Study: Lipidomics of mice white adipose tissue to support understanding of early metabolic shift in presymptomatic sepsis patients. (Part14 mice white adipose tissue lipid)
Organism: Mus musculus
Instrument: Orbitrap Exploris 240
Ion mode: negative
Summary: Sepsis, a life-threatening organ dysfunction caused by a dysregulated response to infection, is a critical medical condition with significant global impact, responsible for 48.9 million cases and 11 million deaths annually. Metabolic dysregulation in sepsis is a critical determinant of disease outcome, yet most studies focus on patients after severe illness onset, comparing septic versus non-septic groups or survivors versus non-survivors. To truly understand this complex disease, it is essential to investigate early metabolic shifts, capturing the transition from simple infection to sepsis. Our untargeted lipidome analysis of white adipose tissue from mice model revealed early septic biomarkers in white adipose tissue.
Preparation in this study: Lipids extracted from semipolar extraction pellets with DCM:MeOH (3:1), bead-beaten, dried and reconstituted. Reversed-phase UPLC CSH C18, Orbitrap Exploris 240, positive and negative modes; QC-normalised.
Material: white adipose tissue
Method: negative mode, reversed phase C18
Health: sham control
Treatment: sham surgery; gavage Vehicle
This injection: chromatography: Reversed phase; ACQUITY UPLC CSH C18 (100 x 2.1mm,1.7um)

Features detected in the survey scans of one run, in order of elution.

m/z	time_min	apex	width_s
821.115	3.58	4.6e5	5
695.129	3.58	4.6e5	3
704.027	3.58	3.4e5	4
920.033	3.58	3.0e5	5
710.031	3.59	1.2e6	4
693.969	3.59	1.2e6	3
681.942	3.59	6.9e5	4
679.945	3.59	6.0e5	3
653.082	3.59	4.6e5	3
706.025	3.59	4.1e5	3
703.994	3.59	3.6e5	4
724.083	3.59	3.6e5	4
749.984	3.59	3.3e5	3
734.019	3.60	8.5e5	11
727.122	3.60	4.9e5	9
935.107	3.60	3.3e5	6
755.077	3.60	2.9e5	5
784.000	3.61	3.2e5	4
773.107	3.61	2.9e5	4
782.001	3.61	2.8e5	4
794.028	3.61	2.6e5	4
640.036	3.64	2.1e6	4
630.007	3.64	2.1e6	6
650.065	3.64	6.9e5	4
634.002	3.64	6.0e5	7
621.976	3.64	4.4e5	5
619.978	3.64	3.8e5	6
654.086	3.64	3.3e5	6
206.973	3.65	1.6e6	13
804.014	3.67	6.5e5	5
793.985	3.67	3.7e5	5
210.950	3.67	3.6e5	13
787.089	3.67	2.4e5	5
205.840	3.68	3.9e5	9
207.837	3.68	3.9e5	12
215.868	3.68	2.7e5	11
219.845	3.69	4.7e5	12
221.842	3.69	3.2e5	12
256.955	3.69	3.1e5	14
747.043	3.70	3.2e5	4
